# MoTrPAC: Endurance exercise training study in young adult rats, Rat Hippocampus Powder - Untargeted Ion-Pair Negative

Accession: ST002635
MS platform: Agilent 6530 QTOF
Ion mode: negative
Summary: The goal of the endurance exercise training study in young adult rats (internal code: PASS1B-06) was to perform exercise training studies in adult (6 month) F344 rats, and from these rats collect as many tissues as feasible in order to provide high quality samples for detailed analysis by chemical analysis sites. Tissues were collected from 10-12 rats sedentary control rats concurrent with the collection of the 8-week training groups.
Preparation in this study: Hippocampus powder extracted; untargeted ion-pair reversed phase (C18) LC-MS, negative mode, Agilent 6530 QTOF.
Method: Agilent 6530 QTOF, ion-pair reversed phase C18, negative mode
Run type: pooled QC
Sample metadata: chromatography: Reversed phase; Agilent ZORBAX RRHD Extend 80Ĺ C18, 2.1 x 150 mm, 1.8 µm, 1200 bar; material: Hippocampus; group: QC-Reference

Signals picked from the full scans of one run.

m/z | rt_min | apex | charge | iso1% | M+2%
548.885 | 0.16 | 6.2e2 | - | - | -
530.909 | 0.21 | 7.6e2 | - | - | -
554.883 | 0.23 | 6.0e2 | - | - | -
654.922 | 0.25 | 6.6e2 | - | - | -
558.952 | 0.25 | 5.8e2 | - | - | -
654.944 | 0.26 | 6.1e2 | - | - | -
532.927 | 0.28 | 1.1e3 | - | - | -
61.990 | 0.30 | 1.4e3 | - | - | -
310.202 | 0.30 | 1.4e3 | - | - | -
119.036 | 0.30 | 8.6e2 | - | - | -
127.001 | 0.31 | 1.3e3 | - | - | -
554.964 | 0.31 | 7.5e2 | - | - | -
602.969 | 0.33 | 8.0e2 | - | - | -
594.937 | 0.33 | 5.9e2 | - | - | -
762.961 | 0.35 | 7.2e2 | - | - | -
618.926 | 0.36 | 7.3e2 | - | - | -
492.942 | 0.38 | 7.6e2 | - | - | -
752.851 | 0.38 | 6.3e2 | - | - | -
610.913 | 0.40 | 9.1e2 | - | - | -
698.934 | 0.40 | 7.6e2 | - | - | -
714.881 | 0.40 | 7.2e2 | - | - | -
810.858 | 0.40 | 7.1e2 | - | - | -
604.975 | 0.40 | 6.3e2 | - | - | -
512.933 | 0.40 | 6.1e2 | - | - | -
658.940 | 0.41 | 1.0e3 | - | - | -
674.942 | 0.41 | 9.2e2 | - | - | -
545.011 | 0.41 | 8.2e2 | - | - | -
236.972 | 0.41 | 7.5e2 | - | - | -
710.873 | 0.41 | 7.0e2 | - | - | -
983.996 | 0.43 | 8.7e2 | - | - | -
554.973 | 0.43 | 8.4e2 | - | - | -
816.901 | 0.43 | 6.3e2 | - | - | -
680.960 | 0.45 | 1.2e3 | - | - | -
734.918 | 0.45 | 1.2e3 | - | - | -
682.959 | 0.45 | 8.7e2 | - | - | -
334.976 | 0.45 | 7.1e2 | - | - | -
798.929 | 0.45 | 6.2e2 | - | - | -
690.912 | 0.46 | 1.1e3 | - | - | -
712.871 | 0.46 | 7.9e2 | - | - | -
648.856 | 0.46 | 7.0e2 | - | - | -
616.918 | 0.48 | 1.2e3 | - | - | -
812.858 | 0.48 | 7.7e2 | - | - | -
450.915 | 0.48 | 6.9e2 | - | - | -
532.921 | 0.50 | 1.2e3 | - | - | -
626.877 | 0.50 | 9.8e2 | - | - | -
558.963 | 0.50 | 9.6e2 | - | - | -
716.927 | 0.50 | 8.8e2 | - | - | -
694.915 | 0.50 | 8.3e2 | - | - | -
698.918 | 0.50 | 8.1e2 | - | - | -
466.884 | 0.50 | 7.6e2 | - | - | -
734.891 | 0.50 | 7.2e2 | - | - | -
440.969 | 0.50 | 6.6e2 | - | - | -
578.921 | 0.51 | 6.6e2 | - | - | -
600.954 | 0.53 | 9.1e2 | - | - | -
492.948 | 0.53 | 8.3e2 | - | - | -
640.967 | 0.53 | 6.8e2 | - | - | -
720.963 | 0.53 | 6.5e2 | - | - | -
648.923 | 0.53 | 6.3e2 | - | - | -
1079.942 | 0.53 | 6.2e2 | - | - | -
696.919 | 0.53 | 5.9e2 | - | - | -
644.981 | 0.53 | 5.8e2 | - | - | -
872.880 | 0.55 | 5.8e2 | - | - | -
698.950 | 0.56 | 1.1e3 | - | - | -
722.954 | 0.56 | 9.2e2 | - | - | -
634.934 | 0.56 | 8.4e2 | - | - | -
650.913 | 0.56 | 6.9e2 | - | - | -
838.878 | 0.58 | 8.0e2 | - | - | -
624.875 | 0.60 | 7.8e2 | - | - | -
522.974 | 0.60 | 7.3e2 | - | - | -
632.948 | 0.60 | 6.6e2 | - | - | -
734.916 | 0.61 | 8.9e2 | - | - | -
374.992 | 0.61 | 8.1e2 | - | - | -
536.912 | 0.61 | 7.9e2 | - | - | -
546.987 | 0.61 | 7.4e2 | - | - | -
698.931 | 0.63 | 1.2e3 | - | - | -
482.987 | 0.63 | 7.5e2 | - | - | -
740.940 | 0.66 | 7.6e2 | - | - | -
822.927 | 0.66 | 6.3e2 | - | - | -
534.922 | 0.68 | 1.3e3 | - | - | -
600.949 | 0.68 | 8.6e2 | - | - | -
630.881 | 0.68 | 7.6e2 | - | - | -
512.930 | 0.68 | 7.5e2 | - | - | -
614.921 | 0.70 | 9.6e2 | - | - | -
392.964 | 0.70 | 7.4e2 | - | - | -
612.905 | 0.70 | 7.0e2 | - | - | -
714.958 | 0.70 | 6.8e2 | - | - | -
836.883 | 0.70 | 5.8e2 | - | - | -
640.954 | 0.71 | 6.8e2 | - | - | -
712.870 | 0.71 | 6.1e2 | - | - | -
634.885 | 0.73 | 9.4e2 | - | - | -
782.925 | 0.73 | 5.8e2 | - | - | -
600.957 | 0.75 | 7.5e2 | - | - | -
818.916 | 0.75 | 6.3e2 | - | - | -
658.941 | 0.76 | 1.0e3 | - | - | -
594.933 | 0.76 | 6.3e2 | - | - | -
796.890 | 0.76 | 6.0e2 | - | - | -
898.909 | 0.76 | 5.9e2 | - | - | -
158.939 | 0.78 | 1.1e3 | - | - | -
634.938 | 0.78 | 6.3e2 | - | - | -
434.951 | 0.78 | 6.1e2 | - | - | -
